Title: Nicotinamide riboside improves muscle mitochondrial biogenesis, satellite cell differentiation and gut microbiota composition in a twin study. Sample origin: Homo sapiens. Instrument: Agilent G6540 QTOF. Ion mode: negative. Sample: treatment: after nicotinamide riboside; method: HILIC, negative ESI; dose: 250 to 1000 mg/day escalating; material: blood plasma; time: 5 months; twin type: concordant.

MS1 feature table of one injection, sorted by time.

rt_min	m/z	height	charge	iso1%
1.51	350.989	1.2e3	-	-
1.51	474.997	1.1e3	-	-
1.51	516.999	1.0e3	-	-
1.51	705.005	9.8e2	-	-
1.51	627.006	8.8e2	-	-
1.51	875.006	8.5e2	-	-
1.51	796.997	8.0e2	-	-
1.52	486.997	1.2e3	-	-
1.52	182.825	1.2e3	-	-
1.52	368.992	1.2e3	-	-
1.52	529.004	1.2e3	-	-
1.52	481.000	1.1e3	-	-
1.52	472.995	1.1e3	-	-
1.52	630.997	1.1e3	-	-
1.52	619.001	9.1e2	-	-
1.52	204.881	8.7e2	-	-
1.52	857.008	8.7e2	-	-
1.52	795.004	8.0e2	-	-
1.53	402.996	1.2e3	-	-
1.53	506.997	1.1e3	-	-
1.53	222.765	1.0e3	-	-
1.53	831.001	9.5e2	-	-
1.53	679.002	9.4e2	-	-
1.53	224.763	8.8e2	-	-
1.53	568.996	8.7e2	-	-
1.53	923.010	7.9e2	-	-
1.54	801.009	9.5e2	-	-
1.54	180.990	9.3e2	-	-
1.54	580.999	9.0e2	-	-
1.54	416.992	8.1e2	-	-
1.55	580.995	1.1e3	-	-
1.55	256.986	1.0e3	-	-
1.55	661.003	9.3e2	-	-
1.55	745.006	9.1e2	-	-
1.55	805.002	9.0e2	-	-
1.55	352.994	8.9e2	-	-
1.55	410.991	8.9e2	-	-
1.55	438.990	8.8e2	-	-
1.55	731.004	8.8e2	-	-
1.55	610.995	8.4e2	-	-
1.56	452.998	1.2e3	-	-
1.56	424.987	1.0e3	-	-
1.56	492.994	9.2e2	-	-
1.56	464.996	8.6e2	-	-
1.56	632.994	8.2e2	-	-
1.57	604.998	1.2e3	-	-
1.57	424.994	1.2e3	-	-
1.57	498.997	1.1e3	-	-
1.57	392.989	8.9e2	-	-
1.57	531.002	8.8e2	-	-
1.57	378.996	8.3e2	-	-
1.58	490.992	1.2e3	-	-
1.58	386.993	9.9e2	-	-
1.58	194.103	8.5e2	-	-
1.59	89.024	1.1e3	-	-
1.59	651.001	9.5e2	-	-
1.59	281.036	8.5e2	-	-
1.60	548.999	1.2e3	-	-
1.60	500.994	1.1e3	-	-
1.61	394.989	9.3e2	-	-
1.62	602.996	9.7e2	-	-
1.62	547.005	9.4e2	-	-
1.62	474.990	9.1e2	-	-
1.63	530.993	9.9e2	-	-
1.63	719.002	9.8e2	-	-
1.63	1033.990	9.8e2	-	-
1.63	728.995	8.8e2	-	-
1.63	636.996	8.2e2	-	-
1.63	607.005	8.0e2	-	-
1.63	763.006	7.9e2	-	-
1.64	467.000	9.7e2	-	-
1.64	500.278	8.6e2	-	-
1.64	596.992	8.4e2	-	-
1.65	482.998	1.2e3	-	-
1.65	484.996	1.1e3	-	-
1.65	556.994	1.0e3	-	-
1.65	643.001	9.3e2	-	-
1.65	566.994	9.2e2	-	-
1.65	480.993	8.6e2	-	-
1.66	400.994	1.2e3	-	-
1.66	564.998	9.6e2	-	-
1.66	517.002	9.3e2	-	-
1.66	346.996	9.0e2	-	-
1.66	410.992	8.9e2	-	-
1.66	298.992	8.2e2	-	-
1.67	344.987	1.2e3	-	-
1.67	502.996	1.1e3	1	48
1.67	473.000	1.1e3	-	-
1.67	550.992	9.3e2	-	-
1.67	673.004	8.2e2	-	-
1.67	725.011	8.0e2	-	-
1.68	634.999	9.6e2	-	-
1.68	773.009	9.5e2	-	-
1.68	647.001	9.3e2	-	-
1.68	639.004	8.9e2	-	-
1.68	695.001	8.8e2	-	-
1.68	735.000	8.7e2	-	-
1.68	771.004	8.5e2	-	-
1.68	495.001	8.4e2	-	-
1.68	769.005	8.2e2	-	-
1.68	691.011	8.1e2	-	-
1.69	391.001	1.3e3	-	-
1.69	422.999	1.2e3	-	-
1.69	570.998	1.0e3	-	-
1.69	699.008	9.5e2	-	-
1.69	665.004	8.7e2	-	-
1.69	949.013	8.4e2	-	-
1.69	547.003	8.3e2	-	-
1.69	497.005	8.0e2	-	-
1.69	791.013	7.9e2	-	-
1.70	552.998	1.1e3	-	-
1.70	499.001	1.0e3	-	-
1.70	667.000	9.9e2	-	-
1.70	416.995	9.8e2	-	-
1.70	359.071	9.2e2	-	-
1.70	437.001	9.0e2	-	-
1.70	655.001	8.3e2	-	-
1.70	632.999	8.3e2	-	-
1.70	424.991	8.1e2	-	-
1.71	692.999	1.1e3	-	-
1.71	615.000	1.1e3	-	-
1.71	462.996	1.0e3	-	-
1.71	526.997	1.0e3	-	-
1.71	538.996	1.0e3	-	-
1.71	567.001	9.8e2	-	-
1.71	492.995	9.0e2	-	-
1.71	705.009	8.4e2	-	-
1.71	683.009	8.1e2	-	-
1.72	368.996	1.1e3	-	-
1.72	438.995	1.0e3	-	-
1.72	512.998	9.6e2	-	-
1.72	298.997	8.8e2	-	-
1.72	256.987	8.5e2	-	-
1.72	688.998	8.0e2	-	-
1.73	500.997	1.1e3	-	-
1.73	370.997	1.0e3	-	-
1.73	476.277	9.9e2	-	-
1.73	402.996	8.6e2	-	-
1.73	476.991	8.1e2	-	-
1.73	342.998	8.0e2	-	-
1.73	336.987	7.9e2	-	-
1.74	544.996	9.0e2	-	-
1.74	531.001	8.7e2	-	-
1.74	858.994	8.2e2	-	-
1.75	336.992	1.1e3	-	-
1.75	624.999	1.1e3	-	-
1.75	616.996	1.1e3	-	-
1.75	466.994	1.0e3	-	-
1.75	488.997	1.0e3	-	-
1.75	372.994	9.8e2	-	-
1.75	284.997	8.9e2	-	-
1.75	638.999	8.6e2	-	-
1.76	430.995	1.0e3	-	-
1.76	581.003	1.0e3	-	-
1.76	388.995	9.3e2	-	-
1.76	446.991	8.6e2	-	-
1.77	470.996	1.2e3	-	-
1.77	636.998	9.9e2	-	-
1.77	332.997	9.6e2	-	-
1.77	428.997	9.0e2	-	-
1.77	420.993	8.6e2	-	-
1.78	406.999	1.0e3	-	-
1.78	574.995	9.7e2	-	-
1.78	382.997	8.7e2	-	-
1.78	660.992	8.3e2	-	-
1.79	354.997	1.0e3	-	-
1.79	671.001	9.5e2	1	47
1.79	468.991	8.8e2	-	-
1.80	212.994	9.0e2	-	-
1.81	717.004	1.0e3	-	-
1.81	693.002	9.4e2	-	-
1.81	789.003	9.2e2	-	-
1.81	726.999	9.1e2	-	-
1.82	430.999	1.1e3	-	-
1.82	324.996	1.1e3	-	-
1.82	643.002	1.0e3	-	-
1.82	723.003	9.6e2	-	-
1.82	556.997	9.1e2	-	-
1.82	354.987	8.8e2	-	-
1.82	675.001	8.3e2	-	-
1.82	342.988	8.1e2	-	-
1.82	741.009	8.0e2	-	-
1.83	294.985	1.3e3	-	-
1.83	498.996	1.2e3	-	-
1.83	622.999	1.1e3	-	-
1.83	506.997	8.9e2	-	-
1.84	602.993	1.2e3	-	-
1.84	322.994	1.1e3	-	-
1.84	546.997	8.9e2	-	-
1.84	665.011	8.8e2	-	-
1.84	333.000	8.6e2	-	-
1.84	563.009	8.5e2	-	-
1.84	587.009	8.1e2	-	-
1.84	197.068	8.0e2	-	-
1.85	500.990	1.1e3	-	-
1.85	589.002	1.0e3	-	-
1.85	250.994	9.6e2	-	-
1.85	845.004	9.5e2	-	-
1.85	320.996	9.1e2	-	-
1.85	609.002	8.3e2	-	-
1.85	531.007	8.2e2	-	-
1.86	450.996	1.2e3	-	-
1.86	554.996	1.2e3	-	-
1.86	590.996	9.8e2	-	-
1.86	646.996	9.7e2	-	-
1.86	259.000	9.0e2	-	-
1.86	692.993	8.8e2	-	-
1.86	610.998	8.6e2	-	-
1.86	755.005	8.5e2	-	-
1.86	460.993	8.4e2	-	-
1.86	737.000	8.3e2	-	-
1.86	651.005	7.9e2	-	-
1.87	484.999	1.1e3	-	-
1.87	534.995	1.1e3	-	-
1.87	549.002	1.1e3	-	-
1.87	373.003	1.1e3	-	-
1.87	462.998	1.1e3	-	-
1.87	368.990	1.0e3	-	-
1.87	518.996	1.0e3	-	-
1.87	498.991	9.8e2	-	-
1.87	346.992	8.8e2	-	-
1.87	392.994	8.7e2	-	-
1.87	422.992	8.7e2	-	-
1.87	511.003	8.1e2	-	-
1.88	522.998	1.2e3	-	-
1.88	487.002	1.1e3	-	-
1.88	400.994	1.1e3	-	-
1.88	625.006	1.0e3	-	-
1.88	421.000	9.6e2	-	-
1.88	591.002	9.3e2	-	-
1.88	547.004	9.3e2	-	-
1.88	700.999	9.0e2	-	-
1.88	757.003	8.6e2	-	-
1.88	630.996	8.4e2	-	-
1.88	767.015	8.0e2	-	-
1.89	226.995	1.0e3	-	-
1.89	480.309	9.4e2	-	-
1.89	613.007	9.2e2	-	-
1.89	524.994	8.8e2	-	-
1.89	248.997	8.5e2	-	-
1.89	905.020	8.5e2	-	-
1.90	605.003	1.2e3	-	-
1.90	464.997	1.1e3	-	-
1.90	899.004	9.8e2	-	-
1.90	729.004	9.0e2	-	-
1.90	438.994	8.9e2	-	-
1.90	492.993	8.6e2	-	-
1.90	312.993	8.6e2	-	-
1.90	533.000	8.5e2	-	-
1.90	695.004	8.5e2	-	-
1.90	498.261	8.1e2	-	-
1.90	540.990	8.1e2	-	-
1.90	250.990	8.0e2	-	-
1.91	474.995	1.2e3	-	-
1.91	466.999	1.2e3	-	-
1.91	562.999	1.1e3	-	-
1.91	366.996	1.1e3	-	-
1.91	404.997	9.7e2	-	-
1.92	324.992	1.2e3	-	-
1.92	516.999	1.1e3	-	-
1.92	679.004	9.6e2	-	-
1.92	535.006	9.4e2	-	-
1.92	768.995	8.1e2	-	-
1.92	283.002	8.0e2	-	-
1.93	572.998	1.1e3	-	-
1.93	677.002	1.0e3	-	-
1.93	424.990	1.0e3	-	-
1.93	478.997	9.1e2	-	-
1.93	658.998	8.6e2	-	-
1.93	640.997	8.6e2	-	-
1.93	743.002	8.4e2	-	-
1.94	587.001	1.1e3	-	-
1.94	426.991	1.1e3	-	-
1.94	454.993	1.0e3	-	-
1.94	268.990	1.0e3	-	-
1.94	398.999	9.6e2	-	-
1.94	461.005	8.6e2	-	-
1.94	715.009	8.5e2	-	-
1.94	710.996	8.3e2	-	-
1.94	655.004	8.3e2	-	-
1.95	733.004	1.0e3	-	-
1.95	555.005	9.7e2	-	-
1.95	505.001	9.6e2	-	-
1.95	724.995	8.1e2	-	-
1.95	682.999	8.1e2	-	-
1.95	274.995	7.9e2	-	-
1.96	696.995	1.1e3	-	-
1.96	458.994	1.1e3	-	-
1.96	472.999	1.1e3	-	-
1.96	564.996	1.0e3	-	-
1.96	392.989	9.9e2	-	-
1.96	713.003	9.1e2	-	-
1.97	636.994	8.8e2	-	-
1.98	531.006	1.2e3	-	-
1.98	452.994	1.1e3	-	-
1.98	494.993	1.1e3	-	-
1.98	388.996	1.0e3	-	-
1.98	496.997	9.5e2	-	-
1.98	635.002	9.3e2	-	-
1.98	306.995	8.9e2	-	-
1.99	406.993	1.2e3	-	-
1.99	448.994	1.1e3	-	-
1.99	332.997	1.1e3	-	-
1.99	685.002	1.1e3	-	-
1.99	520.996	1.1e3	-	-
1.99	550.990	8.9e2	-	-
1.99	813.004	8.8e2	-	-
2.00	383.000	1.1e3	-	-
2.00	546.999	1.1e3	-	-
2.00	242.990	1.0e3	-	-
2.00	368.993	8.8e2	-	-
2.00	466.994	8.6e2	-	-
2.00	687.004	8.3e2	-	-
2.01	550.998	1.1e3	-	-
2.01	262.993	9.1e2	-	-
2.01	843.013	8.2e2	-	-
2.02	661.004	9.9e2	-	-
2.02	181.037	9.6e2	-	-
2.02	442.992	8.9e2	-	-
2.02	476.991	8.5e2	-	-
2.02	542.993	8.4e2	-	-
2.03	438.995	1.1e3	-	-
2.03	396.990	9.9e2	-	-
2.03	280.982	9.6e2	-	-
2.05	490.996	1.1e3	-	-
2.05	528.998	1.1e3	-	-
2.05	630.998	8.8e2	-	-
2.05	236.980	8.6e2	-	-
2.05	654.997	8.4e2	-	-
2.05	394.986	8.2e2	-	-
2.06	350.995	1.2e3	-	-
2.06	593.000	1.0e3	-	-
2.06	372.996	9.9e2	-	-
2.06	726.998	9.5e2	-	-
2.06	769.008	9.0e2	-	-
2.06	621.002	8.8e2	-	-
2.06	737.009	8.2e2	-	-
2.07	194.991	1.3e3	-	-
2.07	450.993	1.1e3	-	-
2.07	506.999	9.5e2	-	-
2.07	428.995	8.8e2	-	-
2.07	398.993	8.6e2	-	-
2.08	569.000	1.2e3	-	-
2.09	384.999	8.8e2	-	-
2.09	336.987	8.2e2	-	-
2.09	819.000	7.9e2	-	-
2.10	468.994	1.1e3	-	-
2.10	679.000	9.9e2	-	-
2.10	384.993	9.1e2	-	-
2.10	713.006	8.8e2	-	-
2.11	504.993	1.0e3	-	-
2.11	366.996	8.7e2	-	-
2.11	684.998	8.6e2	-	-
2.11	360.992	8.5e2	-	-
2.12	342.986	1.0e3	-	-
2.12	368.986	8.9e2	-	-
2.12	280.987	8.8e2	-	-
2.12	334.986	8.4e2	-	-
2.12	652.995	8.4e2	-	-
2.12	330.999	8.2e2	-	-
2.12	477.001	8.2e2	-	-
2.12	624.994	8.0e2	-	-
2.13	318.989	1.1e3	-	-
2.13	334.995	1.0e3	-	-
2.13	396.990	1.0e3	-	-
2.13	550.995	9.8e2	-	-
2.13	454.992	9.0e2	-	-
2.13	590.994	8.9e2	-	-
2.13	668.992	8.8e2	-	-
2.13	318.007	8.4e2	-	-
2.13	531.000	8.3e2	-	-
2.14	461.001	1.1e3	-	-
2.14	540.993	1.0e3	-	-
2.14	664.996	9.2e2	-	-
2.14	669.004	9.0e2	-	-
2.14	606.997	8.7e2	-	-
2.15	282.999	9.4e2	-	-
2.15	613.005	9.2e2	-	-
2.15	767.000	8.3e2	-	-
2.15	735.004	8.1e2	-	-
2.15	695.005	8.1e2	-	-
2.16	406.996	1.2e3	-	-
2.16	226.990	8.6e2	-	-
2.16	575.003	8.5e2	-	-
2.16	336.994	8.5e2	-	-
2.16	725.002	8.0e2	-	-
2.17	400.990	1.2e3	-	-
2.17	478.996	1.1e3	-	-
2.17	572.994	9.9e2	-	-
2.17	594.994	9.8e2	-	-
2.17	731.002	8.5e2	-	-
2.17	809.012	8.3e2	-	-
2.18	338.995	1.3e3	-	-
2.18	390.999	1.2e3	-	-
2.18	472.997	1.1e3	-	-
2.18	306.997	1.1e3	-	-
2.18	448.997	1.0e3	-	-
2.18	292.987	1.0e3	-	-
2.18	324.990	1.0e3	-	-
2.18	476.994	9.9e2	-	-
